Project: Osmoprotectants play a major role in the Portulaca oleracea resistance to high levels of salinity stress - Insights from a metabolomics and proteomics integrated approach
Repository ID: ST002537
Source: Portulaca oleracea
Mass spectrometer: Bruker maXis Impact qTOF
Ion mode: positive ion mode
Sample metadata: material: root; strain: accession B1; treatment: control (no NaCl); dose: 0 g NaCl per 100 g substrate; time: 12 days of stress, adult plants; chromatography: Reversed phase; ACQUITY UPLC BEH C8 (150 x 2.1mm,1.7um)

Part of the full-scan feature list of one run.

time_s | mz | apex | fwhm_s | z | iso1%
183 | 922.0 | 8.6e3 | 14 | 1 | 25
183 | 1222.0 | 7.6e3 | 2 | 1 | 26
183 | 1522.0 | 6.0e3 | 2 | - | -
186 | 294.9 | 2.7e3 | 7 | - | -
187 | 756.6 | 1.9e4 | 9 | - | -
187 | 740.5 | 3.1e3 | 8 | - | -
187 | 758.6 | 3.1e3 | 10 | - | -
188 | 757.6 | 9.3e3 | 10 | - | -
189 | 294.9 | 2.9e3 | 2 | - | -
190 | 782.6 | 3.1e4 | 9 | 1 | 51
192 | 294.9 | 3.0e3 | 2 | - | -
193 | 744.6 | 2.5e3 | 7 | 1 | 64
194 | 294.9 | 2.9e3 | 5 | - | -
195 | 323.1 | 2.6e3 | 5 | 1 | 29
196 | 796.6 | 2.6e3 | 8 | 1 | 52
197 | 429.4 | 4.3e3 | 7 | - | -
197 | 801.5 | 4.2e3 | 8 | 1 | 49
199 | 294.9 | 2.7e3 | 4 | - | -
203 | 294.9 | 2.8e3 | 4 | - | -
204 | 622.0 | 3.9e3 | 3 | - | -
209 | 329.2 | 2.7e3 | 24 | - | -
211 | 716.5 | 8.9e3 | 8 | 1 | 47
213 | 323.1 | 2.7e3 | 2 | - | -
213 | 427.4 | 6.3e3 | 6 | 1 | 38
214 | 758.6 | 7.1e4 | 7 | 1 | 46
215 | 427.5 | 5.2e3 | 2 | - | -
215 | 780.6 | 4.9e3 | 11 | 1 | 55
216 | 323.1 | 2.9e3 | 7 | - | -
219 | 622.0 | 4.0e3 | 21 | - | -
219 | 489.8 | 3.8e3 | 3 | 1 | 23
219 | 471.8 | 3.7e3 | 2 | - | -
221 | 294.9 | 3.6e3 | 18 | - | -
222 | 323.1 | 2.6e3 | 4 | - | -
224 | 784.6 | 8.4e3 | 13 | 1 | 53
226 | 371.3 | 2.8e3 | 4 | - | -
228 | 323.1 | 2.6e3 | 5 | - | -
228 | 371.3 | 3.0e3 | 4 | - | -
230 | 294.9 | 3.1e3 | 7 | - | -
231 | 393.3 | 3.4e3 | 8 | - | -
231 | 489.8 | 3.0e3 | 2 | - | -
231 | 471.8 | 2.6e3 | 3 | - | -
233 | 294.9 | 3.1e3 | 2 | 1 | 30
234 | 294.9 | 3.3e3 | 2 | - | -
236 | 431.4 | 3.3e3 | 10 | 1 | 30
236 | 307.2 | 2.8e3 | 12 | - | -
238 | 294.9 | 3.1e3 | 4 | - | -
239 | 323.1 | 2.9e3 | 8 | - | -
239 | 430.4 | 4.1e3 | 9 | - | -
239 | 429.4 | 4.0e3 | 8 | - | -
243 | 838.6 | 3.2e3 | 9 | - | -
243 | 294.9 | 3.2e3 | 3 | - | -
243 | 323.1 | 3.1e3 | 6 | - | -
244 | 371.3 | 3.5e3 | 6 | - | -
244 | 622.0 | 3.7e3 | 22 | 1 | 26
247 | 294.9 | 2.9e3 | 7 | - | -
247 | 307.2 | 2.7e3 | 2 | - | -
248 | 323.1 | 2.7e3 | 3 | - | -
250 | 622.0 | 3.7e3 | 5 | - | -
250 | 329.2 | 2.7e3 | 41 | - | -
251 | 760.6 | 9.4e3 | 14 | - | -
251 | 489.4 | 6.3e3 | 9 | 1 | 39
251 | 511.4 | 3.7e3 | 10 | 1 | 45
252 | 307.2 | 2.7e3 | 2 | - | -
253 | 761.6 | 4.6e3 | 11 | - | -
254 | 323.1 | 2.7e3 | 9 | - | -
257 | 485.3 | 2.6e3 | 131 | - | -
259 | 323.1 | 3.1e3 | 3 | 1 | 25
261 | 622.0 | 4.0e3 | 21 | - | -
261 | 323.1 | 2.5e3 | 3 | - | -
263 | 371.3 | 2.7e3 | 3 | 1 | 36
263 | 323.1 | 3.0e3 | 3 | - | -
264 | 295.0 | 3.1e3 | 3 | - | -
265 | 294.9 | 3.0e3 | 8 | - | -
267 | 307.2 | 2.8e3 | 14 | - | -
268 | 455.5 | 5.5e3 | 5 | - | -
268 | 447.3 | 3.6e3 | 52 | - | -
268 | 701.4 | 4.6e3 | 2 | - | -
269 | 786.6 | 9.7e3 | 12 | 1 | 51
270 | 294.9 | 3.3e3 | 5 | - | -
272 | 455.5 | 6.5e3 | 4 | 1 | 42
273 | 701.4 | 8.9e3 | 5 | - | -
274 | 329.2 | 2.5e3 | 168 | - | -
275 | 622.0 | 3.3e3 | 15 | - | -
275 | 663.5 | 3.9e4 | 9 | 1 | 45
275 | 680.5 | 1.6e4 | 10 | 1 | 53
275 | 701.4 | 9.9e3 | 2 | 1 | 58
275 | 685.4 | 6.8e3 | 9 | 1 | 53
275 | 323.1 | 3.2e3 | 11 | - | -
277 | 323.1 | 3.1e3 | 2 | - | -
278 | 371.3 | 3.0e3 | 7 | - | -
278 | 294.9 | 2.9e3 | 4 | - | -
280 | 629.5 | 3.2e3 | 10 | 1 | 38
284 | 634.5 | 4.0e3 | 9 | 1 | 51
284 | 294.9 | 3.0e3 | 3 | 1 | 25
284 | 655.5 | 5.1e3 | 9 | 1 | 49
284 | 639.5 | 3.9e3 | 8 | 1 | 52
285 | 323.1 | 2.8e3 | 5 | - | -
286 | 469.3 | 3.2e3 | 488 | - | -
288 | 294.9 | 2.6e3 | 2 | - | -
291 | 762.6 | 8.3e4 | 2 | 1 | 68
